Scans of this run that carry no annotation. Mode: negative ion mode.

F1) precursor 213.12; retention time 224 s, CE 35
213.40 ... 17
197.29 ... 100
192.62 ... 20
192.29 ... 15
172.37 ... 11
168.78 ... 10
168.29 ... 14
156.84 ... 8
138.28 ... 5
136.24 ... 7
108.53 ... 10
100.08 ... 11

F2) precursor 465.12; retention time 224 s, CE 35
444.53 ... 25
426.56 ... 27
424.46 ... 79
416.38 ... 22
404.49 ... 43
400.44 ... 29
384.60 ... 23
384.23 ... 18
380.42 ... 35
364.45 ... 69
360.50 ... 70
358.20 ... 23
356.35 ... 21
344.45 ... 33
342.54 ... 26
340.35 ... 58
338.18 ... 31
320.36 ... 54
312.53 ... 37
300.40 ... 100
282.84 ... 26
272.41 ... 19

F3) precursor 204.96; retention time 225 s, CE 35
205.28 ... 9
184.63 ... 16
184.01 ... 7
175.99 ... 8
175.14 ... 13
166.40 ... 11
164.25 ... 98
160.44 ... 16
158.21 ... 25
156.33 ... 9
148.35 ... 10
146.39 ... 8
144.27 ... 11
140.19 ... 17
136.23 ... 10
132.23 ... 12
120.20 ... 100
117.06 ... 5
116.30 ... 25
112.03 ... 6

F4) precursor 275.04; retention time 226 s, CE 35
256.21 ... 8
254.50 ... 100
246.26 ... 8
234.35 ... 22
232.05 ... 25
230.48 ... 31
226.19 ... 8
214.29 ... 19
209.99 ... 15
206.44 ... 8
190.51 ... 33
188.18 ... 7
171.17 ... 14
170.37 ... 14
168.13 ... 7
166.77 ... 9
162.33 ... 23
146.41 ... 17
142.24 ... 7
124.63 ... 11
119.95 ... 8
116.14 ... 8

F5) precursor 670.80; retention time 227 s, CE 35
670.63 ... 100
650.67 ... 37
630.69 ... 72
570.53 ... 37
546.57 ... 32
526.75 ... 39
506.49 ... 46
502.64 ... 36
482.39 ... 37
466.34 ... 49
448.43 ... 33
426.44 ... 32
406.41 ... 34
392.40 ... 34
382.52 ... 57
380.39 ... 62
370.45 ... 47
366.55 ... 46
352.36 ... 32
350.37 ... 55
346.56 ... 30
302.34 ... 36

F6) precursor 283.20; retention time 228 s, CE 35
264.39 ... 36
262.46 ... 64
254.50 ... 15
254.10 ... 15
242.49 ... 100
222.37 ... 99
219.02 ... 16
216.72 ... 13
216.25 ... 36
200.41 ... 45
194.88 ... 19
194.40 ... 13
181.27 ... 11
179.43 ... 16
178.33 ... 18
170.34 ... 17
166.32 ... 16
150.80 ... 24
150.20 ... 14
146.06 ... 13
140.66 ... 17
132.13 ... 27

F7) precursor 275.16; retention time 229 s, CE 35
254.28 ... 100
234.49 ... 75
232.44 ... 32
231.91 ... 14
230.61 ... 11
230.17 ... 28
226.25 ... 28
214.32 ... 80
210.19 ... 32
194.32 ... 15
190.55 ... 34
188.54 ... 24
186.24 ... 13
180.84 ... 18
170.48 ... 70
166.31 ... 8
162.39 ... 26
160.43 ... 7
146.28 ... 8
136.27 ... 13
128.52 ... 22
120.42 ... 9

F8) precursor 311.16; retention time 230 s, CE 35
311.43 ... 30
293.23 ... 5
292.45 ... 100
290.25 ... 34
274.29 ... 80
270.41 ... 15
250.58 ... 32
246.45 ... 6
242.38 ... 8
231.98 ... 5
230.21 ... 9
222.58 ... 12

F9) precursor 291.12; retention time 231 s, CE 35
272.26 ... 15
270.32 ... 59
262.59 ... 22
250.32 ... 48
246.32 ... 25
244.26 ... 11
242.31 ... 11
234.26 ... 20
230.34 ... 39
228.31 ... 6
226.42 ... 36
210.47 ... 15
208.35 ... 6
206.34 ... 28
204.22 ... 7
202.66 ... 9
186.34 ... 100
182.52 ... 26
166.29 ... 19
116.38 ... 40
112.32 ... 9
110.25 ... 9

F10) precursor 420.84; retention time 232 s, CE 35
420.45 ... 100
403.03 ... 6
402.52 ... 18
400.32 ... 33
380.40 ... 47
374.45 ... 23
360.33 ... 26
356.76 ... 8
356.17 ... 6
352.36 ... 10
340.49 ... 18
336.97 ... 11
336.27 ... 10
332.18 ... 8
320.50 ... 17
316.43 ... 12
300.30 ... 6
276.35 ... 8
252.84 ... 6
202.38 ... 10
184.56 ... 8
116.39 ... 6

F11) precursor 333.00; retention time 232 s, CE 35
314.66 ... 31
312.43 ... 100
296.43 ... 12
292.34 ... 50
286.29 ... 13
272.26 ... 31
266.30 ... 22
264.30 ... 24
256.67 ... 15
252.21 ... 13
248.27 ... 21
236.39 ... 17
234.35 ... 15
228.30 ... 33
226.37 ... 17
210.37 ... 19
208.34 ... 29
202.54 ... 25
188.59 ... 42
182.98 ... 21
180.38 ... 17
152.40 ... 14

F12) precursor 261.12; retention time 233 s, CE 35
240.43 ... 15
220.25 ... 10
215.39 ... 4
214.45 ... 100
213.55 ... 7
176.24 ... 7
156.40 ... 7
155.24 ... 5
154.25 ... 11

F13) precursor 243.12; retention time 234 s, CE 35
224.11 ... 29
222.35 ... 100
213.67 ... 23
202.67 ... 7
202.21 ... 9
198.46 ... 46
194.50 ... 10
182.45 ... 32
181.48 ... 31
180.37 ... 18
178.47 ... 4
174.69 ... 5
170.42 ... 19
168.37 ... 10
158.36 ... 10
130.18 ... 18
128.25 ... 36

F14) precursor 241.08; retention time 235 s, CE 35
220.26 ... 100
202.46 ... 22
200.47 ... 36
196.42 ... 37
194.29 ... 11
192.48 ... 8
178.66 ... 9
176.32 ... 9
172.61 ... 7
168.27 ... 10
157.08 ... 24
156.38 ... 7
154.37 ... 34
152.44 ... 13
150.16 ... 47
144.24 ... 16
142.07 ... 12
132.33 ... 69
128.17 ... 9
116.31 ... 37

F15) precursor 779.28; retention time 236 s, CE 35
758.80 ... 58
738.72 ... 86
718.80 ... 49
627.70 ... 53
618.65 ... 51
614.52 ... 65
594.57 ... 54
574.64 ... 65
560.76 ... 47
524.74 ... 49
514.56 ... 58
502.62 ... 54
494.35 ... 100
480.48 ... 56
459.78 ... 77
438.52 ... 54
418.39 ... 49
374.29 ... 49
353.40 ... 53
345.00 ... 79
328.38 ... 49
306.67 ... 54

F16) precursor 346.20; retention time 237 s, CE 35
330.52 ... 100
315.58 ... 21
305.38 ... 9
301.14 ... 6
172.06 ... 42

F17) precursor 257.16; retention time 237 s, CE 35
257.38 ... 21
238.50 ... 22
236.31 ... 88
216.90 ... 8
216.29 ... 59
211.96 ... 36
210.28 ... 96
208.29 ... 51
196.31 ... 88
195.43 ... 8
192.22 ... 36
186.15 ... 6
182.09 ... 16
181.05 ... 5
170.40 ... 15
167.95 ... 8
166.34 ... 16
154.27 ... 100
152.31 ... 26
142.34 ... 22
138.34 ... 14
122.33 ... 14

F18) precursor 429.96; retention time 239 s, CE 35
411.35 ... 37
409.41 ... 79
389.37 ... 71
385.52 ... 36
383.56 ... 37
369.47 ... 61
349.38 ... 61
341.48 ... 19
325.47 ... 61
321.42 ... 31
314.64 ... 24
309.37 ... 36
305.46 ... 49
303.48 ... 39
301.55 ... 34
299.38 ... 19
256.32 ... 41
212.33 ... 100
192.48 ... 54
172.25 ... 37
171.37 ... 20
152.46 ... 22

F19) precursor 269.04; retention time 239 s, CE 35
248.23 ... 100
240.58 ... 10
229.12 ... 5
228.67 ... 31
228.17 ... 78
224.49 ... 20
220.35 ... 24
208.41 ... 31
205.33 ... 61
204.42 ... 10
188.35 ... 18
185.23 ... 11
184.06 ... 15
182.36 ... 15
180.32 ... 9
164.32 ... 26

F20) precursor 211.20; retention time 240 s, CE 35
211.57 ... 39
192.37 ... 17
190.24 ... 93
182.28 ... 46
170.48 ... 46
166.33 ... 100
155.31 ... 7
150.23 ... 32
122.32 ... 27
114.15 ... 7
104.19 ... 7

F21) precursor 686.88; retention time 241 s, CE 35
686.84 ... 100
666.71 ... 22
626.61 ... 34
606.59 ... 54
602.64 ... 16
586.56 ... 27
546.63 ... 19
482.27 ... 36
480.39 ... 19
478.44 ... 20
470.48 ... 14
458.52 ... 21
452.34 ... 21
434.37 ... 48
416.46 ... 19
402.60 ... 16
374.39 ... 30
362.39 ... 18
354.63 ... 27
346.57 ... 15
326.76 ... 14
304.52 ... 23

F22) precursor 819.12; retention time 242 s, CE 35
818.79 ... 100
800.70 ... 25
798.68 ... 56
698.64 ... 26
656.52 ... 26
596.52 ... 33
594.69 ... 48
568.32 ... 30
559.92 ... 37
554.47 ... 51
546.47 ... 27
508.65 ... 33
499.20 ... 33
490.43 ... 40
484.43 ... 26
472.74 ... 49
464.56 ... 26
399.00 ... 30
385.56 ... 26
368.19 ... 28
354.26 ... 30
322.34 ... 25

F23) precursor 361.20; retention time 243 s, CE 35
361.57 ... 9
341.83 ... 5
340.45 ... 100
320.44 ... 64
316.54 ... 7
314.65 ... 86
312.49 ... 15
300.44 ... 67
296.33 ... 12
292.55 ... 10
280.49 ... 23
276.23 ... 4
272.43 ... 6
256.58 ... 7
204.35 ... 7
192.21 ... 7
164.37 ... 6
160.54 ... 9
156.36 ... 6
122.78 ... 8

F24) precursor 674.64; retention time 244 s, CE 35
674.70 ... 100
654.57 ... 96
614.64 ... 56
554.50 ... 42
530.36 ... 28
510.44 ... 35
500.81 ... 42
490.62 ... 38
488.32 ... 37
470.34 ... 55
450.34 ... 36
432.37 ... 33
430.45 ... 54
410.38 ... 44
400.35 ... 56
398.40 ... 28
390.43 ... 32
388.50 ... 35
382.42 ... 26
370.68 ... 27
362.30 ... 34
300.26 ... 27

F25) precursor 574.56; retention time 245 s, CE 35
574.50 ... 100
554.54 ... 34
534.48 ... 50
514.48 ... 37
494.35 ... 54
474.52 ... 46
470.53 ... 28
454.42 ... 70
450.41 ... 51
448.51 ... 40
402.38 ... 51
390.32 ... 30
380.42 ... 41
372.28 ... 49
370.47 ... 30
368.52 ... 53
361.86 ... 48
350.44 ... 30
342.20 ... 61
328.39 ... 46
318.50 ... 29
304.19 ... 37

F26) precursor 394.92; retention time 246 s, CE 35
376.27 ... 21
374.37 ... 96
366.54 ... 15
354.46 ... 87
346.45 ... 24
336.48 ... 34
334.46 ... 100
330.48 ... 26
328.39 ... 13
326.45 ... 30
314.46 ... 63
310.46 ... 40
308.60 ... 8
306.52 ... 28
298.44 ... 13
290.26 ... 10
270.53 ... 9
268.35 ... 10
250.25 ... 19
244.32 ... 10
228.22 ... 15
210.45 ... 10

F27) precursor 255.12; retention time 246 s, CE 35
234.40 ... 59
214.79 ... 15
214.31 ... 24
211.21 ... 21
210.59 ... 56
208.38 ... 34
206.14 ... 6
194.51 ... 68
190.55 ... 55
186.29 ... 35
183.27 ... 11
170.24 ... 100
167.06 ... 17
164.31 ... 8
158.16 ... 13
152.28 ... 23
150.48 ... 31
136.35 ... 8

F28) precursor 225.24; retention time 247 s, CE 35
204.36 ... 100
196.35 ... 8
184.45 ... 33
180.65 ... 5
178.40 ... 4
176.33 ... 7
155.31 ... 16
140.27 ... 35
136.30 ... 13
120.41 ... 9

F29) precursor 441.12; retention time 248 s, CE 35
420.39 ... 91
400.52 ... 92
394.52 ... 29
380.45 ... 100
376.35 ... 58
372.44 ... 16
360.56 ... 29
356.47 ... 35
354.27 ... 19
352.55 ... 61
350.30 ... 15
340.46 ... 57
336.42 ... 33
334.18 ... 53
332.44 ... 41
330.32 ... 15
323.46 ... 17
320.56 ... 18
316.41 ... 86
314.52 ... 20
312.49 ... 32
304.20 ... 18

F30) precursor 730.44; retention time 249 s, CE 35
730.70 ... 100
710.68 ... 31
650.61 ... 18
630.67 ... 31
626.36 ... 28
604.80 ... 17
590.77 ... 34
550.80 ... 35
546.65 ... 17
538.53 ... 19
535.69 ... 16
480.24 ... 26
470.30 ... 19
452.30 ... 32
445.32 ... 23
426.30 ... 16
390.57 ... 28
382.49 ... 17
374.62 ... 23
372.36 ... 19
340.35 ... 35
324.35 ... 20

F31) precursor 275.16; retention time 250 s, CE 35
256.54 ... 13
256.19 ... 6
254.39 ... 100
234.25 ... 28
232.26 ... 50
230.53 ... 42
228.48 ... 14
226.31 ... 48
214.38 ... 40
210.52 ... 17
206.31 ... 13
198.31 ... 20
195.03 ... 6
186.21 ... 6
170.25 ... 17
166.32 ... 10
140.64 ... 19
128.45 ... 19
126.36 ... 24
114.32 ... 11

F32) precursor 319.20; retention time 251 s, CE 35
319.46 ... 22
300.63 ... 52
298.32 ... 73
282.54 ... 15
278.30 ... 25
274.78 ... 10
258.70 ... 14
258.15 ... 6
256.51 ... 100
254.45 ... 16
238.24 ... 8
232.73 ... 12
214.31 ... 20
204.43 ... 16
202.64 ... 31
194.34 ... 13
190.48 ... 14
179.17 ... 11
178.46 ... 53
174.20 ... 8
162.42 ... 59
134.48 ... 38

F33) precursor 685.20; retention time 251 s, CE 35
664.60 ... 54
644.72 ... 30
624.61 ... 51
584.42 ... 35
564.55 ... 35
540.24 ... 73
524.44 ... 41
522.44 ... 38
500.49 ... 89
472.48 ... 38
470.43 ... 43
460.33 ... 100
440.51 ... 38
426.39 ... 35
424.31 ... 30
400.37 ... 68
394.50 ... 27
372.48 ... 32
340.61 ... 51
328.20 ... 41
320.75 ... 43
318.38 ... 32

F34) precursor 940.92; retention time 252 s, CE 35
940.84 ... 38
840.68 ... 33
800.55 ... 53
780.49 ... 40
756.70 ... 76
736.90 ... 100
716.74 ... 56
700.56 ... 40
692.81 ... 44
660.78 ... 36
656.68 ... 38
622.71 ... 53
574.37 ... 33
553.09 ... 58
550.63 ... 36
444.36 ... 80
428.47 ... 38
406.50 ... 36
396.45 ... 36
394.38 ... 71
392.40 ... 36
371.77 ... 31

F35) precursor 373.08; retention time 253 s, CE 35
356.33 ... 9
353.64 ... 10
352.45 ... 86
336.39 ... 6
332.39 ... 100
331.69 ... 14
328.58 ... 17
316.92 ... 15
312.44 ... 62
308.44 ... 8
304.42 ... 37
302.40 ... 8
284.42 ... 15
276.14 ... 8
272.24 ... 36
248.58 ... 36
244.76 ... 7
242.37 ... 13
228.47 ... 72
218.47 ... 10
216.03 ... 10
209.50 ... 49

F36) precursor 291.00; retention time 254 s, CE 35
270.37 ... 51
262.64 ... 29
250.72 ... 14
250.19 ... 11
246.61 ... 30
244.56 ... 24
242.30 ... 9
234.51 ... 12
232.68 ... 11
230.26 ... 37
218.47 ... 17
212.06 ... 5
210.54 ... 20
208.51 ... 18
206.40 ... 38
204.44 ... 24
198.60 ... 11
186.39 ... 100
182.47 ... 10
178.07 ... 8
166.21 ... 53
164.46 ... 12

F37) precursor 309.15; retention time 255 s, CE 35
290.31 ... 8
288.40 ... 38
268.52 ... 18
248.35 ... 43
244.39 ... 18
242.35 ... 15
228.39 ... 15
224.31 ... 26
222.38 ... 6
208.60 ... 29
204.46 ... 100
200.26 ... 9
160.39 ... 7
152.12 ... 6
151.33 ... 14
147.45 ... 9
135.31 ... 7
112.14 ... 4

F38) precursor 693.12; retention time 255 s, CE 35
672.58 ... 76
652.59 ... 73
572.48 ... 44
524.50 ... 44
508.45 ... 76
500.44 ... 44
488.50 ... 64
486.45 ... 60
484.52 ... 44
482.43 ... 58
468.42 ... 82
458.35 ... 44
448.46 ... 78
446.51 ... 64
417.62 ... 100
414.62 ... 89
408.46 ... 42
394.92 ... 60
382.34 ... 44
364.86 ... 67
342.61 ... 62
312.62 ... 40

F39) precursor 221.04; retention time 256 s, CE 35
202.59 ... 13
200.40 ... 72
192.24 ... 33
181.05 ... 14
180.44 ... 78
176.39 ... 52
174.60 ... 33
172.26 ... 24
160.31 ... 24
156.46 ... 71
154.54 ... 100
154.17 ... 26
152.24 ... 19
148.30 ... 10
142.32 ... 21
136.42 ... 73
135.24 ... 21

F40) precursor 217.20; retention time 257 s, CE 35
217.24 ... 39
198.70 ... 33
196.92 ... 16
196.40 ... 55
188.94 ... 7
176.29 ... 100
172.39 ... 48
171.42 ... 19
170.32 ... 23
169.18 ... 5
168.54 ... 21
166.50 ... 15
156.38 ... 79
154.34 ... 36
152.39 ... 59
132.07 ... 29
128.33 ... 61
112.34 ... 16
110.34 ... 15
104.17 ... 36

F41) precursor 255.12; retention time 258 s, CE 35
236.32 ... 59
234.47 ... 59
214.43 ... 71
210.37 ... 52
194.37 ... 20
192.72 ... 57
190.34 ... 17
186.09 ... 49
170.37 ... 100
166.31 ... 19
164.28 ... 19
158.48 ... 32
152.38 ... 29
146.37 ... 25
143.07 ... 16
142.30 ... 35
130.41 ... 26

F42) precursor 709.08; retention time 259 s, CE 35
688.62 ... 83
648.59 ... 35
628.57 ... 54
588.58 ... 55
582.47 ... 50
548.49 ... 62
546.49 ... 54
544.47 ... 35
528.48 ... 36
524.53 ... 35
522.43 ... 100
502.51 ... 38
484.48 ... 33
482.47 ... 86
478.43 ... 33
454.43 ... 40
442.33 ... 58
429.47 ... 35
420.41 ... 55
416.44 ... 35
406.65 ... 61
400.30 ... 64

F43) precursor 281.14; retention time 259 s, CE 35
281.48 ... 5
262.32 ... 9
260.37 ... 100
240.52 ... 26
238.61 ... 7
236.07 ... 5
233.95 ... 4
232.36 ... 26
220.48 ... 35
216.34 ... 18
212.52 ... 6
200.15 ... 18
196.23 ... 6
194.28 ... 14
176.44 ... 16
152.48 ... 16
148.25 ... 4
136.39 ... 9

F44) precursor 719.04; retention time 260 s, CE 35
698.66 ... 46
678.70 ... 73
658.63 ... 35
638.59 ... 35
634.92 ... 29
598.53 ... 100
578.46 ... 34
554.39 ... 59
534.52 ... 35
514.42 ... 50
487.08 ... 48
474.52 ... 72
454.30 ... 32
452.37 ... 39
430.38 ... 37
422.19 ... 33
416.52 ... 55
384.73 ... 33
366.63 ... 46
364.61 ... 45
348.38 ... 29
312.48 ... 28

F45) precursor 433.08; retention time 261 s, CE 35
417.56 ... 28
414.42 ... 13
412.34 ... 23
392.41 ... 28
372.39 ... 19
352.48 ... 12
346.19 ... 10
344.67 ... 100
342.24 ... 6
332.35 ... 8
330.34 ... 5
328.47 ... 14
308.38 ... 19
299.89 ... 7
288.46 ... 10
213.54 ... 90
204.52 ... 19
171.46 ... 62

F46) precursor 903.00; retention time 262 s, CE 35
902.85 ... 100
882.82 ... 92
762.48 ... 29
738.74 ... 31
698.54 ... 34
696.58 ... 38
678.63 ... 51
676.68 ... 31
654.81 ... 28
648.60 ... 28
626.39 ... 37
580.27 ... 62
550.47 ... 38
530.51 ... 28
516.65 ... 29
512.52 ... 32
496.74 ... 31
490.59 ... 85
470.42 ... 37
460.47 ... 28
346.58 ... 29
323.88 ... 55

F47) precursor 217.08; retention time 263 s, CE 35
217.30 ... 58
198.41 ... 55
196.39 ... 100
189.40 ... 14
188.40 ... 49
187.13 ... 4
177.08 ... 14
176.59 ... 34
172.45 ... 18
170.35 ... 17
169.17 ... 14
168.46 ... 15
156.33 ... 82
152.40 ... 39
148.34 ... 11
136.02 ... 4
132.25 ... 51
112.31 ... 27
110.43 ... 19
102.00 ... 14

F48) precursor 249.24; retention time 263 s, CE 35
249.34 ... 4
228.31 ... 100
220.51 ... 6
208.23 ... 17
182.43 ... 12
180.71 ... 20
180.15 ... 6
178.54 ... 4
168.44 ... 5
164.29 ... 8
163.58 ... 8
144.09 ... 18
116.37 ... 7

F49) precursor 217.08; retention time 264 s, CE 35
198.29 ... 8
196.25 ... 58
189.24 ... 14
188.19 ... 8
176.29 ... 27
173.37 ... 10
172.54 ... 68
170.45 ... 7
168.32 ... 61
166.27 ... 29
156.31 ... 100
152.38 ... 64
148.10 ... 7
132.12 ... 26

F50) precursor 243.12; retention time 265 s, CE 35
243.47 ... 25
224.59 ... 9
222.33 ... 100
214.26 ... 16
202.30 ... 41
200.32 ... 29
194.21 ... 28
183.00 ... 6
182.19 ... 45
181.53 ... 21
180.72 ... 10
178.73 ... 5
178.30 ... 32
162.66 ... 15
154.26 ... 29
128.27 ... 36
116.42 ... 14

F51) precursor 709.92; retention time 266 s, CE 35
709.65 ... 100
689.54 ... 30
649.57 ... 22
629.64 ... 17
589.65 ... 14
549.58 ... 14
501.47 ... 20
485.51 ... 16
469.32 ... 20
465.54 ... 19
463.47 ... 14
447.79 ... 29
441.56 ... 13
429.36 ... 15
408.46 ... 27
392.51 ... 14
372.42 ... 27
369.64 ... 15
366.61 ... 16
352.48 ... 14
332.51 ... 22
304.57 ... 20

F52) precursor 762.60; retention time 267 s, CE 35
742.69 ... 17
722.72 ... 15
622.51 ... 12
598.55 ... 8
596.64 ... 7
563.12 ... 84
561.16 ... 100
559.10 ... 21
538.47 ... 8
514.44 ... 8
478.44 ... 10
466.44 ... 8
460.33 ... 17
456.38 ... 9
438.72 ... 9
428.39 ... 9
420.24 ... 10
392.37 ... 8
362.53 ... 8
346.59 ... 19
329.52 ... 8
310.68 ... 8

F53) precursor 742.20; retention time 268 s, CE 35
741.89 ... 100
721.90 ... 30
701.60 ... 17
681.62 ... 23
641.53 ... 15
621.67 ... 23
617.55 ... 17
561.43 ... 13
485.39 ... 14
477.35 ... 18
469.45 ... 13
457.34 ... 15
450.45 ... 21
424.45 ... 21
407.81 ... 29
384.40 ... 36
381.48 ... 14
379.44 ... 19
378.37 ... 17
363.36 ... 18
317.46 ... 16
316.39 ... 19

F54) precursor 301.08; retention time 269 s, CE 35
284.59 ... 22
280.27 ... 82
260.36 ... 27
256.19 ... 13
254.61 ... 14
240.34 ... 36
236.37 ... 16
232.28 ... 45
220.56 ... 12
216.40 ... 100
202.45 ... 13
198.46 ... 31
197.04 ... 5
196.19 ... 39
194.43 ... 28
192.40 ... 9
182.86 ... 9
182.34 ... 11
176.38 ... 14
175.10 ... 5
170.27 ... 14
164.51 ... 14

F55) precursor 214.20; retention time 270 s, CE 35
214.53 ... 15
156.22 ... 16
155.46 ... 100

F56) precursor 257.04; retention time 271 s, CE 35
238.59 ... 21
236.28 ... 38
216.32 ... 28
212.42 ... 5
210.82 ... 9
210.22 ... 14
208.29 ... 15
198.84 ... 7
196.31 ... 100
194.28 ... 4
192.37 ... 10
182.28 ... 9
176.44 ... 11
172.21 ... 10
166.21 ... 5
155.01 ... 6
154.28 ... 78
152.31 ... 26
136.31 ... 9

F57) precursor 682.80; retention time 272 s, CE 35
682.62 ... 100
662.67 ... 34
622.61 ... 46
602.54 ... 53
542.56 ... 22
538.56 ... 38
522.32 ... 48
518.39 ... 33
513.48 ... 20
498.48 ... 66
482.50 ... 23
478.53 ... 33
456.53 ... 20
438.38 ... 29
436.42 ... 28
424.31 ... 33
420.43 ... 29
418.50 ... 21
416.34 ... 31
414.83 ... 20
412.50 ... 47
408.36 ... 50

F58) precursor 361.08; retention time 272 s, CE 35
342.49 ... 22
340.35 ... 100
321.10 ... 9
320.40 ... 58
316.44 ... 14
314.90 ... 10
314.42 ... 13
300.32 ... 73
292.33 ... 7
280.38 ... 12
276.38 ... 7
274.18 ... 7
272.52 ... 8
256.35 ... 10
252.33 ... 7
236.49 ... 6
232.31 ... 6
226.55 ... 9
216.54 ... 13
210.24 ... 5
162.33 ... 9
112.27 ... 6

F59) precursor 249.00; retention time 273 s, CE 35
228.56 ... 100
220.56 ... 31
188.78 ... 14
164.39 ... 52
154.26 ... 21
140.24 ... 17
114.50 ... 17
112.27 ... 34

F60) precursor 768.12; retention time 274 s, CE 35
768.02 ... 58
747.59 ... 39
707.78 ... 10
687.80 ... 16
667.78 ... 14
601.61 ... 13
583.44 ... 17
578.04 ... 23
567.23 ... 49
565.14 ... 100
559.53 ... 10
553.75 ... 10
543.51 ... 18
510.32 ... 13
501.60 ... 16
445.79 ... 10
430.32 ... 14
410.46 ... 18
382.43 ... 9
361.42 ... 17
330.50 ... 13
304.71 ... 13

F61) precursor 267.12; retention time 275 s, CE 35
248.23 ... 9
246.37 ... 100
238.18 ... 9
228.46 ... 17
226.39 ... 47
222.49 ... 36
220.52 ... 30
216.35 ... 19
206.61 ... 14
206.16 ... 14
204.38 ... 12
202.80 ... 34
198.20 ... 43
186.18 ... 18
182.35 ... 49
178.32 ... 24
164.44 ... 22
162.33 ... 22
138.69 ... 12
118.38 ... 20
116.25 ... 33
110.30 ... 24

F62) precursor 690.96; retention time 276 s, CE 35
690.63 ... 100
670.74 ... 56
650.60 ... 23
630.59 ... 27
610.50 ... 47
570.47 ... 26
550.65 ... 18
524.53 ... 23
506.38 ... 18
504.39 ... 24
486.42 ... 20
470.31 ... 28
466.50 ... 21
464.33 ... 25
442.41 ... 18
438.40 ... 22
426.39 ... 25
420.47 ... 32
402.38 ... 21
380.28 ... 16
362.37 ... 16
306.29 ... 19

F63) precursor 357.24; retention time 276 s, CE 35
336.28 ... 18
316.43 ... 17
314.90 ... 5
313.08 ... 13
300.67 ... 10
274.08 ... 8
224.28 ... 19
193.42 ... 53
192.35 ... 100
162.43 ... 76

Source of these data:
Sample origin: Mus musculus
MS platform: ABI Sciex 5500 QTrap
Preparation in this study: Lens homogenized in PBS, chloroform/methanol extraction with NaCl phase separation, dried organic phase reconstituted in chloroform/methanol; reversed-phase C18 LC, negative mode on ABI Sciex 5500 QTrap (EMS with IDA, precursor scans).
Study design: Lipidomics of mouse embryonic lenses at E18.5 comparing Gpx4 knockout with wild type to test how GPX4 loss affects phospholipids and oxidized phospholipids. Four pooled lens samples per genotype were each acquired with three scan types.
Material: embryonic eye lens
Time: embryonic day 18.5
Genotype: Gpx4 knockout
Method: EMS with IDA, negative mode, C18
Data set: Deficiency in glutathione peroxidase 4 (GPX4) results in abnormal lens development and newborn cataract
